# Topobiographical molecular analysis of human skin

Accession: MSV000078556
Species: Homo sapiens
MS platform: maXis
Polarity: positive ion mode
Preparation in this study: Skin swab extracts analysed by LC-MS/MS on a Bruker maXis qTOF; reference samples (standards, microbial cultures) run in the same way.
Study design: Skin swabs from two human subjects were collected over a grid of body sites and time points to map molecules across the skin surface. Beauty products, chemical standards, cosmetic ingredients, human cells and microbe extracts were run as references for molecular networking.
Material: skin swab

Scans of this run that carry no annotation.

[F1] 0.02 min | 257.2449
95.049	7
103.074	8
105.029	8
107.085	7
111.085	8
117.089	10
159.988	7
163.073	7
167.142	15
174.988	9
177.168	9
180.007	8
187.006	8
187.169	8
195.913	9
218.070	9
232.890	8
236.068	15
239.128	14
240.118	9
245.066	8
257.245	100

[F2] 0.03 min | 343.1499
105.034	54
106.036	8
107.036	5
149.057	4
163.075	100
164.077	25
201.022	6
216.031	4
295.056	5
320.177	4
326.020	4

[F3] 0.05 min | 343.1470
105.034	58
106.037	6
110.974	4
162.911	5
163.028	3
163.075	100
164.077	22
165.083	5
166.086	4
177.011	5
191.142	4
305.174	5
339.936	4
341.113	4

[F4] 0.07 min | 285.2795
97.065	6
109.113	7
135.124	7
137.126	6
178.166	6
206.190	6
208.185	6
215.199	6
216.163	7
225.227	6
227.206	8
229.215	8
233.211	6
243.224	6
248.241	8
261.916	8
263.159	8
266.258	10
268.049	6
269.202	6
283.145	12
285.275	100

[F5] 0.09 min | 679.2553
312.114	4
337.104	56
338.107	21
341.198	3
343.165	2
365.135	100
366.138	25
367.138	8
391.989	3
461.995	3
492.031	4

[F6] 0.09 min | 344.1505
105.032	53
106.036	4
111.080	4
163.075	100
164.079	26
165.081	7
184.149	3
195.907	4
209.052	4
215.086	4
245.891	3
305.150	3
309.202	5
309.251	4
331.213	3

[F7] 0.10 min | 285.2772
103.077	6
104.074	6
125.095	5
135.115	5
143.067	6
149.132	7
157.120	5
163.150	5
177.167	5
181.158	5
187.180	5
199.165	5
200.205	6
202.182	5
227.206	5
252.965	5
260.977	6
262.012	5
265.254	6
266.256	5
283.265	5
285.277	100

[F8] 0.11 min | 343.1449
105.033	34
106.036	5
162.964	2
163.074	100
164.078	14
165.088	3
197.008	2
221.116	3
224.020	3
269.156	2
283.140	2
285.023	2
285.127	2
291.070	3
303.142	2
303.852	2
305.160	2
341.275	2

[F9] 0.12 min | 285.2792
103.075	3
105.068	3
111.122	3
121.101	6
145.100	4
147.126	3
154.133	3
167.142	3
181.160	4
187.169	3
195.178	4
196.180	3
201.182	3
205.195	4
209.193	6
219.148	4
229.214	3
233.212	3
247.018	3
265.251	3
283.150	6
285.277	100

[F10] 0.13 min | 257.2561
89.056	55
101.061	65
103.073	100
105.034	62
125.073	55
131.103	57
133.093	70
163.145	57
167.143	62
193.093	70
195.171	60
201.179	62
202.114	57
213.924	60
219.025	65
236.071	57
237.214	80
238.936	52
239.123	55
245.078	60
254.945	90
255.031	57

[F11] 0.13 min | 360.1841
105.033	29
106.034	7
108.044	4
110.996	4
145.098	4
163.040	4
163.074	100
164.076	11
165.081	7
201.939	4
221.119	5
228.064	4
241.172	4
312.233	4
319.025	4
327.234	4
331.695	4
335.191	4
336.028	4
343.147	9
344.157	4
358.266	4

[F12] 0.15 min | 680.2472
151.147	2
219.994	3
261.926	3
311.023	3
335.173	2
337.104	68
338.108	14
338.687	3
339.109	2
365.134	100
366.136	25
367.132	5
384.234	2
455.973	3
618.329	3
636.064	2
637.539	2
640.645	3
651.560	3

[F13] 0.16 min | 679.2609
129.055	3
158.994	3
163.070	3
191.079	3
310.819	3
336.415	3
337.102	55
337.155	3
338.107	16
350.947	4
365.134	100
366.138	35
366.280	3
367.138	7
368.149	3
403.195	3
500.187	3
511.950	3
622.156	4

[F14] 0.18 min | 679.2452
105.036	2
215.024	3
335.031	2
335.202	2
337.102	49
338.103	10
339.103	3
347.180	2
365.134	100
366.139	37
367.139	5
369.231	2
373.165	2
443.443	2
645.530	2
656.472	2

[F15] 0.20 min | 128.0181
80.949	5
97.990	6
107.040	7
110.007	61
110.069	6
110.974	25
111.008	25
112.005	20
118.057	8
122.085	6
125.986	5
128.018	100

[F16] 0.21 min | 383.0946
105.033	3
124.935	3
162.997	3
206.959	3
214.915	4
218.985	5
250.931	4
256.929	3
285.024	5
301.007	3
303.042	4
307.014	4
314.216	4
326.961	3
331.211	3
335.241	3
343.961	3
349.046	4
361.244	7
362.903	4
370.685	3
381.109	100

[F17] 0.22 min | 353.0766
112.895	17
150.017	8
151.969	7
156.075	7
175.061	8
194.031	12
200.035	7
203.056	13
209.011	9
209.049	7
219.027	46
223.024	10
233.078	8
239.908	8
263.055	8
272.061	8
273.088	9
295.965	8
350.948	10
351.116	8
351.217	9
353.078	100

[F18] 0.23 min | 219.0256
96.921	3
98.920	4
104.106	7
106.088	3
120.001	2
124.035	3
128.032	2
130.090	2
143.010	3
144.060	6
150.012	5
156.013	2
161.036	2
180.020	2
200.045	3
200.118	2
201.064	2
203.051	5
209.064	3
212.041	2
217.153	2
219.026	100

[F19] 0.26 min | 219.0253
116.071	5
119.016	6
132.102	6
132.985	15
148.960	12
153.103	5
156.119	8
157.032	5
157.099	5
172.096	5
178.986	7
193.052	6
194.959	6
197.019	8
201.120	10
203.104	6
204.026	8
209.118	6
217.008	6
217.104	54
217.126	30
219.024	100

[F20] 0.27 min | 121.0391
91.935	1
93.044	8
94.066	1
95.059	1
101.082	1
102.056	2
103.053	2
104.070	16
105.071	4
106.071	1
109.055	1
111.991	1
119.088	2
119.118	1
121.040	100

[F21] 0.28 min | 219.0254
97.012	5
100.073	5
104.105	16
114.056	6
114.092	11
116.067	6
120.066	5
122.063	7
122.078	5
132.006	6
132.103	8
132.984	10
150.978	15
164.027	6
174.016	9
201.123	6
203.053	6
209.058	6
216.976	6
217.103	56
217.154	6
219.025	100

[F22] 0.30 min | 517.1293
116.072	5
123.054	5
126.020	5
171.000	6
186.077	5
203.051	5
219.023	6
226.015	5
244.941	5
265.068	5
274.936	5
324.088	5
335.090	5
336.127	6
337.102	7
341.095	5
365.103	10
385.084	6
387.057	6
442.054	5
514.724	6
517.130	100

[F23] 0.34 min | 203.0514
99.046	4
113.022	4
114.064	7
115.058	4
116.071	8
117.055	4
118.065	11
118.088	3
119.071	4
131.055	4
132.082	4
143.072	8
146.059	11
147.078	3
156.138	6
159.113	4
160.084	5
169.089	4
170.058	4
188.069	62
189.073	4
203.052	100

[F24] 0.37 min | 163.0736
101.020	5
101.080	4
103.053	12
105.033	40
106.041	5
116.046	4
119.051	9
120.080	100
123.044	19
127.035	4
127.072	12
128.992	6
129.055	5
131.053	4
145.012	4
145.055	4
145.082	5
146.989	5
147.041	6
148.041	4
155.031	5
163.075	75

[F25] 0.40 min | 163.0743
95.052	9
103.054	23
105.033	42
106.037	10
107.050	6
116.067	5
117.897	5
120.080	87
121.088	5
123.043	22
127.076	14
130.056	5
131.051	7
133.013	5
139.975	5
141.978	5
146.089	6
147.044	19
150.058	6
155.063	5
161.030	8
163.074	100

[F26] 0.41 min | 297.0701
95.060	10
109.061	5
120.081	21
121.038	18
121.079	6
122.041	5
139.050	10
141.050	7
146.072	6
152.082	5
157.085	6
166.086	26
167.088	5
223.033	6
239.235	14
241.058	7
257.246	31
258.247	11
275.254	13
279.060	6
294.926	6
297.071	100

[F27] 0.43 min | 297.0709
95.045	10
97.101	9
102.072	8
103.055	8
109.101	9
120.080	33
121.038	23
122.037	9
135.112	8
139.049	40
140.053	12
159.057	8
166.085	19
167.071	10
168.005	14
178.059	10
237.107	9
239.102	8
257.245	60
273.140	10
275.253	12
297.070	100

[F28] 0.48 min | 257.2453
100.994	8
103.072	8
105.033	12
124.083	7
125.131	7
129.053	8
163.075	21
173.159	8
174.039	8
179.112	7
199.090	8
203.070	10
213.081	8
219.034	8
225.038	8
237.223	8
241.086	8
243.134	9
245.041	8
255.079	8
255.269	8
257.245	100

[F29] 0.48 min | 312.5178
105.033	21
109.063	9
110.031	6
123.084	7
125.062	9
129.107	8
136.073	6
147.039	7
149.058	100
149.091	7
161.132	7
182.085	8
188.068	7
202.085	9
211.101	7
211.132	7
212.145	9
229.080	7
238.021	7
245.050	7
269.071	8
273.167	10

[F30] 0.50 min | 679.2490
156.077	5
164.091	7
190.006	6
205.047	6
244.099	5
249.062	5
275.119	5
275.706	5
335.081	5
337.104	60
338.101	11
365.133	100
366.137	23
367.138	6
368.185	5
461.089	6
486.928	6
637.076	5
662.307	5
667.772	5
676.260	7
677.264	6

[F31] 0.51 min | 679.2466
149.059	5
154.892	5
183.095	5
211.057	4
213.040	4
237.074	5
261.054	6
283.103	4
291.100	5
302.015	5
337.104	28
338.108	15
344.123	4
344.153	5
348.081	5
365.134	100
365.189	5
366.137	32
367.155	5
433.969	5
552.931	5
676.948	5

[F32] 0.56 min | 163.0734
91.052	5
102.048	5
103.053	40
104.056	5
105.033	31
106.067	4
107.040	5
115.980	6
119.027	6
119.071	6
120.080	97
122.059	6
125.986	7
126.972	4
127.075	10
129.028	5
131.049	5
144.079	8
149.056	6
161.079	5
161.125	6
163.074	100

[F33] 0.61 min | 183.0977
95.047	7
122.060	5
123.043	6
123.115	6
133.022	6
135.078	7
137.058	6
141.957	13
142.962	8
143.997	5
153.130	5
154.051	7
155.107	5
159.968	13
162.080	7
165.091	12
167.070	11
167.110	8
168.072	6
172.976	6
181.083	28
183.099	100

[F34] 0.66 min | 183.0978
93.074	7
95.086	7
109.067	10
111.116	7
122.058	14
123.042	7
123.091	7
125.058	7
137.079	8
137.098	6
139.072	7
141.958	27
150.954	7
152.077	7
155.070	7
159.971	25
160.069	8
165.091	11
167.107	11
171.088	7
181.079	15
183.099	100

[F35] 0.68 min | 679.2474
109.059	4
129.098	4
204.080	4
205.093	3
241.058	3
243.094	3
336.699	3
337.103	51
338.106	10
339.177	4
361.199	3
365.136	100
365.231	3
366.137	32
367.143	5
368.142	4
436.969	4
470.564	4
527.258	3
535.760	4
588.096	3
607.114	4

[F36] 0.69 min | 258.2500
103.075	37
105.034	22
113.057	27
129.087	28
145.119	22
146.045	29
153.135	30
159.137	20
163.071	26
171.070	21
177.145	21
201.958	30
219.025	26
225.146	24
239.985	21
240.145	22
243.117	26
243.152	27
250.983	26
253.053	23
256.259	24
258.250	100

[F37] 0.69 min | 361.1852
101.006	2
105.033	49
106.035	7
117.068	2
140.046	2
162.897	3
163.076	100
164.078	19
165.078	2
181.043	2
186.118	3
199.098	2
221.117	2
246.057	2
300.097	2
305.747	3
326.192	2
343.151	3
345.120	2
359.121	2

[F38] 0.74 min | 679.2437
199.980	5
208.977	5
218.928	6
227.077	5
246.032	6
269.940	5
337.103	61
338.105	14
339.127	5
365.133	100
365.192	8
366.139	35
367.137	8
369.114	5
398.987	5
400.040	5
418.109	6
493.571	5
539.148	5
577.403	5
583.184	5
676.799	5

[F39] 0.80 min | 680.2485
108.086	6
147.044	5
149.057	4
163.074	5
205.095	6
257.022	4
262.963	5
277.137	4
310.963	4
313.904	5
337.105	60
338.102	12
365.086	11
365.133	100
366.137	39
368.154	4
370.122	4
396.164	7
421.119	5
469.013	4
491.523	4
528.976	4

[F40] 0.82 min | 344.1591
105.033	45
105.068	4
106.035	6
137.058	4
163.074	100
164.078	16
165.084	4
181.083	4
183.102	4
185.079	9
222.122	4
226.060	5
229.066	3
235.989	4
259.092	4
259.976	4
284.001	3
289.150	4
327.083	3
327.238	3
342.091	4

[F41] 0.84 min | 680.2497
141.053	6
150.063	5
243.106	4
276.099	4
296.861	4
337.103	52
337.228	5
338.107	18
339.105	4
351.017	5
365.135	100
366.138	19
367.144	4
375.053	4
393.080	5
504.175	5
505.144	4
511.109	5
513.980	4
525.675	6
555.150	4
593.102	5

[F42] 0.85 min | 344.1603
95.012	2
104.873	3
104.901	3
105.032	35
106.035	4
107.040	3
143.103	2
163.075	100
163.887	2
164.078	13
165.082	5
183.095	4
237.019	2
247.124	3
257.271	2
258.069	2
275.198	2
282.124	2
301.134	2
333.032	2
342.197	2
344.160	2

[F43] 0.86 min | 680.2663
215.021	5
243.093	5
310.995	5
326.940	5
337.102	76
337.159	5
338.105	11
339.112	4
339.185	6
365.136	100
365.204	5
366.140	30
367.148	4
368.147	5
369.132	5
380.990	5
444.972	5
571.504	5
581.136	5
595.074	5
637.328	5
678.250	4

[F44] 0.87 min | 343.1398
105.033	23
106.036	5
163.074	100
164.078	13
165.079	6
183.098	5
193.052	3
261.016	2

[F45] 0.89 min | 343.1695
105.033	33
105.060	4
106.038	11
123.080	3
129.033	4
147.042	3
163.075	100
164.078	24
165.062	5
167.104	3
177.111	3
182.080	3
183.097	11
189.160	3
199.053	3
237.114	3
245.001	3
255.130	4
257.083	3
341.187	6

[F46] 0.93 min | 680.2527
218.081	8
220.877	7
321.085	6
336.096	7
337.105	54
338.105	17
342.197	5
353.192	5
365.134	100
366.139	48
367.147	4
368.968	5
426.000	5
449.062	6
466.120	7
494.932	6
530.147	7
572.422	6
654.563	7

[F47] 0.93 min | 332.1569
95.045	2
105.032	24
106.037	4
126.011	2
133.027	2
144.039	2
149.059	100
150.063	16
151.042	2
157.085	2
159.087	2
167.072	3
202.072	2
203.045	2
217.052	3
241.077	3
243.035	2
257.090	3
313.130	2
315.248	3

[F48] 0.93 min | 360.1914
105.033	38
105.073	3
106.037	3
129.098	2
143.098	2
163.075	100
164.079	18
179.016	2
188.065	2
199.059	2
221.119	2
255.066	3
281.130	2
287.051	2
324.940	3
358.198	2
358.262	2

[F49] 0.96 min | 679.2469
149.062	5
188.071	5
203.031	5
203.130	5
221.075	4
243.097	5
255.883	5
313.943	5
314.994	6
337.103	47
338.111	19
345.763	4
365.094	5
365.136	100
366.141	23
367.139	4
400.064	5
413.407	7
477.190	5
495.884	4
523.603	5
551.950	5

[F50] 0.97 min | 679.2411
163.079	5
191.120	4
204.072	4
209.078	4
243.090	4
311.030	4
319.185	4
335.224	4
337.103	51
338.108	16
338.178	4
344.153	4
365.134	100
366.138	13
368.693	4
368.807	4
382.128	4
386.001	4
516.047	4
559.063	4
570.018	4
664.135	4

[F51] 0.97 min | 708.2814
203.887	4
242.038	3
243.098	3
325.155	3
365.134	100
366.137	26
367.147	11
368.135	3
372.029	3
399.074	3
415.950	5
477.060	4
480.963	3
533.917	3
562.038	3
583.535	4
590.563	4
628.969	4
643.148	3
645.535	3
647.041	3
706.194	3

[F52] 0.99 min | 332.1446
105.033	27
106.039	2
107.038	3
122.043	3
137.056	3
149.059	100
150.064	11
151.068	3
151.991	2
167.074	3
205.192	2
209.112	2
213.067	2
233.075	2
234.078	3
236.212	3
243.043	2
261.109	2
279.197	2
299.144	2
309.888	2
313.091	2

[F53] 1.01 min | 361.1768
97.961	2
105.034	36
106.035	5
123.047	3
163.074	100
164.080	13
165.083	4
179.000	5
180.060	2
181.051	2
199.053	3
199.180	2
205.090	2
215.033	2
245.050	3
256.118	2
260.043	2
283.271	2
292.156	2
313.091	4
315.361	2
359.328	3

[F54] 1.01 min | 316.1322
105.033	41
106.035	5
118.066	5
123.047	5
128.988	5
135.045	5
149.059	100
150.061	17
151.068	10
157.081	8
177.095	6
183.101	6
194.056	6
196.119	6
204.922	5
220.142	7
226.036	5
252.033	5
270.100	7
281.110	5
300.293	5
311.086	5

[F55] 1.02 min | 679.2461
221.030	4
317.136	3
337.105	34
338.106	13
338.160	3
343.151	4
355.146	4
365.136	100
365.315	3
366.139	23
367.141	4
378.047	3
386.052	3
403.144	4
442.982	4
548.998	3
581.045	3
618.151	3
621.051	4
663.859	5

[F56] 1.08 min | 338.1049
158.080	10
160.925	10
162.080	11
183.104	14
198.053	10
201.098	11
216.944	14
223.089	13
242.075	11
258.114	12
271.101	11
277.134	13
309.094	10
313.207	12
335.122	11
335.173	10
338.107	100

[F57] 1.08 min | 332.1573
83.016	4
91.891	3
99.984	3
105.033	42
106.032	3
141.159	4
149.059	100
150.062	20
167.067	3
185.032	4
186.129	3
189.122	3
197.056	4
229.056	4
245.019	4
245.075	3
272.102	4
279.140	4
289.005	3
296.146	4
303.122	3
330.201	4

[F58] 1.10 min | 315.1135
99.042	3
105.033	23
130.096	3
142.030	4
147.078	5
149.059	100
150.062	14
151.065	4
157.085	3
164.917	3
177.086	7
181.082	4
204.134	5
227.095	3
243.000	3
245.066	3
272.133	3
275.017	4
306.934	4

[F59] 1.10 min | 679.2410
163.084	5
205.098	4
215.021	5
230.107	4
323.069	5
333.206	5
335.231	5
337.103	38
338.108	9
340.108	4
365.134	100
366.138	26
367.148	7
403.143	5
428.849	5
523.972	5
532.879	5
555.061	6

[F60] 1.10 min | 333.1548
104.851	5
105.033	24
106.037	5
123.045	5
149.059	100
150.063	14
151.105	3
167.070	4
171.109	4
175.040	3
207.053	4
215.097	3
227.038	4
233.068	2
247.096	4
261.057	5
281.137	3
285.188	3
298.092	4
313.169	4
331.224	4
